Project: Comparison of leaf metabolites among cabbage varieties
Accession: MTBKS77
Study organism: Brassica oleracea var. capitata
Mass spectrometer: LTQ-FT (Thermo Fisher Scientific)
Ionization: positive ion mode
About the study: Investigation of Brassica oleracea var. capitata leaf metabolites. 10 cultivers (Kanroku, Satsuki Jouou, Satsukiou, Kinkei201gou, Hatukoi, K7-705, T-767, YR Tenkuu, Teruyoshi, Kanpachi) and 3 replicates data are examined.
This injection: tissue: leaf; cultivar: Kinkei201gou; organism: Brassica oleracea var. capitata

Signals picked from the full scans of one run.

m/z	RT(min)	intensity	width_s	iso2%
294.112	36.64	5.1e4	7	-
1495.784	36.64	3.0e4	17	-
223.507	36.64	2.5e4	15	-
379.029	36.64	1.9e4	15	-
253.093	36.64	1.8e4	13	-
861.359	36.67	5.0e4	15	-
540.593	36.67	1.3e4	41	-
253.091	36.69	5.1e4	17	-
378.040	36.72	4.2e4	10	-
380.041	36.72	1.6e4	52	-
1123.717	36.72	1.4e4	66	-
254.092	36.75	5.1e4	17	-
551.351	36.75	3.2e4	38	-
726.325	36.75	2.3e4	71	-
1102.621	36.78	1.1e4	25	-
308.000	36.81	2.1e4	36	-
493.117	36.83	2.4e4	25	-
609.291	36.86	4.2e4	25	-
811.401	36.86	2.5e4	49	-
309.997	36.86	1.6e4	10	-
810.900	36.98	5.1e4	31	-
380.037	36.98	2.0e4	38	-
376.021	36.98	9.0e3	16	-
249.206	37.01	2.6e4	34	-
1101.735	37.01	9.0e3	14	-
541.281	37.04	3.5e4	35	-
541.616	37.04	1.6e4	21	-
1101.766	37.04	1.1e4	21	-
811.441	37.04	7.7e3	20	-
709.496	37.04	7.7e3	15	-
1119.767	37.07	1.1e4	11	-
609.237	37.07	7.2e3	35	-
224.185	37.11	1.4e4	24	-
811.902	37.14	1.2e4	40	-
376.021	37.14	1.0e4	40	-
382.029	37.17	2.7e4	42	-
379.043	37.17	1.4e4	84	-
694.452	37.17	1.1e4	28	-
1101.617	37.20	1.7e4	243	-
378.018	37.20	9.5e3	25	-
687.487	37.20	8.2e3	26	-
338.341	37.24	1.6e4	16	-
857.517	37.24	1.2e4	112	-
343.266	37.24	9.5e3	26	-
702.473	37.24	9.0e3	14	-
710.471	37.27	9.2e3	12	-
707.481	37.27	6.8e3	34	-
1139.574	37.27	6.4e3	30	-
142.097	37.30	8.7e3	28	-
376.288	37.30	8.0e3	12	-
708.437	37.30	7.1e3	26	-
381.035	37.37	3.6e4	36	-
1118.795	37.37	9.8e3	35	-
308.000	37.41	2.0e4	24	-
249.206	37.41	1.9e4	22	-
835.516	37.41	1.7e4	18	-
224.185	37.41	1.1e4	26	-
1317.750	37.41	9.1e3	20	-
609.291	37.44	4.5e4	55	-
625.275	37.44	2.5e4	1089	-
685.466	37.44	1.0e4	28	-
327.271	37.44	1.0e4	37	-
726.376	37.47	1.2e4	26	-
575.503	37.47	1.1e4	18	-
657.264	37.47	9.2e3	26	-
811.875	37.47	8.5e3	35	-
726.267	37.47	6.8e3	12	-
345.281	37.47	6.3e3	16	-
518.306	37.51	2.4e4	10	-
315.093	37.51	1.4e4	59	-
727.327	37.51	7.8e3	51	-
727.349	37.51	7.5e3	20	-
726.390	37.51	6.8e3	43	-
551.351	37.54	2.9e4	10	-
338.341	37.54	2.1e4	16	-
235.186	37.54	9.2e3	20	-
573.487	37.57	1.3e4	49	-
843.454	37.57	1.2e4	16	-
540.621	37.57	8.8e3	12	-
198.185	37.61	1.1e4	20	-
1104.705	37.64	1.3e4	37	-
811.902	37.64	1.2e4	14	-
811.440	37.64	7.6e3	28	-
381.035	37.71	3.9e4	8	-
1495.765	37.71	1.6e4	23	-
810.956	37.71	9.3e3	22	-
469.339	37.75	1.0e4	78	-
853.563	37.78	1.7e4	12	-
726.492	37.78	8.4e3	41	-
308.000	37.81	2.1e4	33	-
309.997	37.81	1.6e4	71	-
612.289	37.81	1.4e4	41	-
469.361	37.81	9.7e3	21	-
540.603	37.81	8.0e3	19	-
551.853	37.85	2.7e4	65	-
338.341	37.85	2.7e4	19	-
419.315	37.85	2.5e4	65	-
249.206	37.88	2.0e4	19	-
142.097	37.88	7.2e3	14	-
612.208	37.92	1.4e4	72	-
540.622	37.92	8.8e3	51	-
378.018	37.92	7.3e3	53	-
702.474	37.92	6.7e3	25	-
610.274	37.95	1.9e4	27	-
1139.571	37.95	8.9e3	35	-
1495.773	37.99	1.6e4	58	-
819.417	37.99	9.9e3	29	-
338.341	38.02	3.2e4	15	-
843.454	38.06	1.2e4	27	-
679.390	38.09	3.2e4	10	-
1101.633	38.09	1.2e4	21	-
223.507	38.09	9.6e3	29	-
391.284	38.09	9.1e3	10	-
599.409	38.13	3.0e4	14	-
696.416	38.13	1.7e4	10	-
380.041	38.13	1.1e4	23	-
1119.767	38.13	9.4e3	120	-
574.491	38.13	9.2e3	25	-
1147.758	38.13	9.1e3	31	-
324.207	38.13	8.7e3	12	-
726.345	38.16	1.2e4	16	-
377.047	38.16	1.1e4	58	-
607.265	38.20	3.5e4	217	-
605.381	38.20	1.6e4	114	-
609.237	38.20	1.0e4	68	-
223.510	38.20	9.3e3	21	-
836.495	38.20	6.5e3	23	-
1146.754	38.23	1.4e4	56	-
712.489	38.23	9.7e3	29	-
235.185	38.23	8.0e3	14	-
818.914	38.26	1.8e4	62	-
686.453	38.26	9.9e3	58	-
726.376	38.26	9.3e3	29	-
389.111	38.30	1.5e4	43	-
709.496	38.30	1.3e4	49	-
327.271	38.30	9.7e3	39	-
449.266	38.37	1.8e4	10	-
376.022	38.37	1.2e4	20	-
1124.755	38.37	1.1e4	14	-
480.157	38.37	1.1e4	27	-
609.314	38.37	8.5e3	12	-
710.471	38.40	1.2e4	12	-
626.279	38.40	1.0e4	12	-
343.266	38.40	1.0e4	68	-
223.514	38.43	9.8e3	27	-
810.342	38.43	8.2e3	18	-
541.281	38.47	4.0e4	105	-
595.471	38.47	1.1e4	33	-
1120.653	38.47	1.0e4	10	-
378.018	38.47	1.0e4	60	-
1102.636	38.47	6.3e3	20	-
1134.745	38.50	1.1e4	18	-
223.510	38.50	7.2e3	10	-
615.404	38.53	2.0e4	18	-
315.093	38.53	1.5e4	49	-
696.468	38.57	1.0e4	22	-
611.264	38.57	8.3e3	39	-
1139.567	38.57	7.6e3	23	-
541.293	38.57	6.3e3	19	-
727.331	38.60	8.2e3	25	-
811.439	38.60	6.8e3	12	-
253.086	38.64	2.4e4	15	-
308.000	38.64	2.3e4	39	-
641.270	38.64	2.1e4	21	-
420.318	38.64	1.5e4	21	-
812.420	38.64	1.5e4	22	-
376.021	38.64	1.1e4	14	-
609.237	38.64	7.3e3	33	-
709.510	38.64	7.2e3	17	-
266.233	38.67	3.4e4	8	-
339.345	38.67	1.8e4	8	-
640.286	38.67	1.1e4	40	-
545.943	38.67	1.0e4	23	-
608.267	38.67	9.5e3	29	-
493.117	38.74	1.4e4	104	-
710.471	38.74	1.0e4	19	-
657.264	38.74	9.1e3	21	-
309.997	38.77	2.0e4	43	-
810.454	38.77	1.1e4	44	-
609.291	38.81	4.2e4	19	-
478.292	38.81	3.5e4	6	-
308.000	38.81	2.1e4	33	-
1123.717	38.81	1.3e4	31	-
382.029	38.85	2.6e4	31	-
249.206	38.85	1.6e4	19	-
1147.755	38.85	8.1e3	17	-
419.315	38.88	3.4e4	62	-
380.038	38.88	1.9e4	21	-
381.026	38.88	9.5e3	27	-
683.463	38.88	9.2e3	13	-
1104.706	38.91	1.4e4	21	-
540.602	38.91	1.3e4	27	-
810.399	38.95	5.2e4	78	-
391.283	38.95	7.4e3	27	-
688.492	38.98	9.9e3	19	-
376.021	38.98	8.3e3	38	-
377.047	39.02	1.1e4	29	-
470.357	39.05	3.6e4	270	-
612.288	39.05	1.2e4	72	-
724.457	39.05	1.0e4	95	-
728.510	39.05	8.6e3	31	-
419.303	39.05	7.2e3	14	-
389.112	39.09	1.3e4	31	-
712.488	39.16	1.1e4	31	-
702.474	39.16	9.0e3	63	-
339.345	39.19	3.1e4	33	-
1495.770	39.19	1.6e4	17	-
595.471	39.19	1.5e4	21	-
853.564	39.19	1.5e4	62	-
198.185	39.19	1.0e4	31	-
727.328	39.19	9.1e3	57	-
1118.794	39.23	7.8e3	102	-
726.472	39.26	1.5e4	25	-
610.296	39.26	1.5e4	19	-
1123.749	39.26	1.1e4	25	-
419.315	39.30	3.9e4	35	-
339.345	39.30	3.0e4	12	-
728.366	39.30	1.1e4	14	-
381.035	39.33	3.6e4	33	-
1102.622	39.33	1.2e4	165	-
223.512	39.33	1.2e4	24	-
819.414	39.33	1.1e4	18	-
341.250	39.33	1.1e4	27	-
843.454	39.33	1.0e4	23	-
611.264	39.33	8.8e3	20	-
345.282	39.33	7.9e3	10	-
266.232	39.37	4.1e4	33	-
709.467	39.37	1.6e4	50	-
857.517	39.37	1.0e4	70	-
1124.723	39.37	9.4e3	18	-
308.000	39.40	2.1e4	12	-
726.377	39.40	1.3e4	43	-
671.391	39.40	1.2e4	27	-
378.018	39.40	1.0e4	36	-
469.339	39.40	8.8e3	89	-
380.038	39.43	1.9e4	22	-
381.029	39.43	7.2e3	17	-
382.029	39.47	2.8e4	39	-
685.467	39.47	8.8e3	18	-
686.500	39.47	6.8e3	14	-
419.315	39.50	4.0e4	8	-
309.997	39.50	1.9e4	35	-
249.206	39.50	1.5e4	28	-
377.047	39.50	8.4e3	22	-
729.526	39.54	1.2e4	56	-
610.296	39.57	1.2e4	14	-
343.266	39.57	1.2e4	49	-
710.451	39.57	9.7e3	109	-
833.473	39.57	8.7e3	16	-
540.622	39.57	8.2e3	36	-
379.045	39.60	1.0e4	28	-
745.502	39.60	8.5e3	20	-
629.380	39.60	6.9e3	12	-
419.315	39.63	4.4e4	9	-
308.000	39.63	2.2e4	29	-
376.022	39.63	1.5e4	20	-
714.507	39.63	1.1e4	22	-
575.503	39.63	1.0e4	117	-
339.345	39.66	3.1e4	16	-
672.416	39.66	1.9e4	8	-
1495.770	39.66	1.7e4	67	-
1104.708	39.66	1.2e4	25	-
781.558	39.66	1.1e4	43	-
315.093	39.70	1.7e4	58	-
810.956	39.70	8.4e3	98	-
253.086	39.76	2.3e4	27	-
598.490	39.76	7.8e3	12	-
266.232	39.79	4.2e4	32	-
380.039	39.79	2.1e4	12	-
696.468	39.79	1.2e4	19	-
235.185	39.79	1.0e4	44	-
1139.564	39.79	7.8e3	19	-
382.029	39.83	2.7e4	15	-
249.206	39.83	1.6e4	44	-
1123.717	39.83	1.6e4	31	-
709.496	39.83	1.5e4	66	-
345.282	39.83	9.8e3	46	-
551.351	39.86	2.7e4	21	-
683.464	39.86	1.6e4	74	-
376.287	39.86	1.0e4	121	-
541.281	39.89	3.0e4	21	-
541.615	39.89	1.4e4	38	-
726.493	39.89	8.5e3	12	-
626.279	39.89	6.7e3	11	-
381.035	39.92	4.6e4	25	-
520.322	39.92	1.5e4	8	-
709.467	39.92	1.2e4	11	-
1218.774	39.92	9.2e3	17	-
599.503	39.92	8.4e3	17	-
383.367	39.95	9.0e3	7	-
1125.612	39.95	8.7e3	21	-
266.232	39.99	3.6e4	40	-
729.527	39.99	1.1e4	36	-
1101.768	39.99	1.0e4	51	-
780.554	40.02	2.4e4	61	-
420.318	40.02	2.1e4	39	-
810.437	40.02	1.5e4	136	-
463.130	40.02	1.5e4	113	-
685.496	40.02	1.3e4	62	-
376.021	40.02	1.3e4	36	-
608.267	40.02	1.2e4	13	-
609.238	40.02	1.1e4	35	-
378.018	40.02	9.1e3	62	-
579.270	40.02	7.6e3	9	-
339.345	40.05	4.9e4	23	-
480.157	40.05	1.3e4	23	-
702.474	40.05	9.7e3	23	-
359.261	40.05	7.8e3	9	-
338.348	40.05	6.9e3	17	-
406.138	40.08	8.8e3	11	-
382.029	40.11	3.2e4	23	-
308.000	40.11	2.4e4	24	-
811.906	40.11	1.3e4	11	-
1102.616	40.11	1.1e4	32	-
382.039	40.11	8.0e3	11	-
711.461	40.11	7.3e3	15	-
745.501	40.14	1.0e4	19	-
810.454	40.14	1.0e4	72	-
419.303	40.14	7.7e3	19	-
611.263	40.14	6.7e3	19	-
574.491	40.18	1.6e4	49	-
685.466	40.18	1.5e4	45	-
223.513	40.18	1.2e4	19	-
419.311	40.18	7.2e3	35	-
653.381	40.21	2.3e4	55	-
1104.703	40.21	1.0e4	9	-
836.491	40.21	7.4e3	38	-
381.035	40.24	3.1e4	9	-
341.250	40.24	1.1e4	89	-
1119.769	40.24	1.0e4	32	-
1142.656	40.24	8.8e3	8	-
541.281	40.27	3.1e4	125	-
380.039	40.27	2.0e4	19	-
1317.755	40.27	1.0e4	38	-
540.928	40.27	1.0e4	34	-
253.086	40.30	2.1e4	38	-
327.271	40.30	1.5e4	47	-
235.184	40.33	2.4e4	11	-
709.467	40.33	2.0e4	27	-
610.305	40.33	1.1e4	50	-
710.451	40.33	7.0e3	15	-
381.035	40.36	3.0e4	9	-
235.187	40.36	6.3e3	19	-
332.279	40.39	1.5e4	21	-
709.510	40.39	1.1e4	94	-
833.519	40.42	2.2e4	32	-
308.000	40.42	1.7e4	7	-
696.468	40.42	1.3e4	16	-
389.111	40.42	1.2e4	27	-
1124.755	40.42	1.1e4	15	-
686.453	40.42	8.4e3	11	-
1120.650	40.42	8.4e3	38	-
415.206	40.45	4.7e4	10	-
338.334	40.45	2.5e4	142	-
532.272	40.45	1.6e4	12	-
437.193	40.45	1.3e4	12	-
608.267	40.45	9.7e3	12	-
446.253	40.48	4.9e4	15	-
415.200	40.48	4.1e4	12	-
790.203	40.48	2.5e4	14	-
846.397	40.48	2.2e4	10	-
790.227	40.48	2.2e4	8	-
1017.517	40.48	2.0e4	8	-
792.199	40.48	1.7e4	14	-
453.167	40.48	1.5e4	12	-
708.433	40.48	1.0e4	8	-
794.236	40.50	3.6e4	12	-
867.372	40.50	3.3e4	8	-
1124.605	40.50	2.0e4	59	-
376.021	40.50	1.2e4	25	-
515.321	40.53	3.1e4	12	-
308.000	40.53	2.5e4	18	-
460.269	40.53	2.4e4	14	-
432.249	40.53	1.8e4	12	-
1124.723	40.53	1.7e4	59	-
415.222	40.53	1.5e4	12	-
235.173	40.53	1.1e4	47	-
532.348	40.56	4.2e4	12	-
497.311	40.56	2.0e4	10	-
612.207	40.56	1.4e4	47	-
810.939	40.56	1.3e4	152	-
391.284	40.56	8.9e3	18	-
811.902	40.56	7.6e3	7	-
376.022	40.59	1.2e4	52	-
339.337	40.59	1.0e4	28	-
683.465	40.62	1.3e4	80	-
1146.755	40.62	1.3e4	51	-
345.282	40.62	1.0e4	26	-
315.093	40.65	1.1e4	34	-
266.232	40.68	3.8e4	33	-
853.563	40.68	1.7e4	13	-
782.571	40.68	1.0e4	15	-
710.469	40.68	8.1e3	9	-
1123.716	40.71	2.2e4	77	-
579.366	40.71	1.1e4	59	-
541.614	40.71	1.1e4	36	-
540.624	40.74	9.8e3	41	-
338.339	40.78	3.3e4	100	-
811.401	40.78	1.8e4	27	-
641.270	40.78	1.2e4	54	-
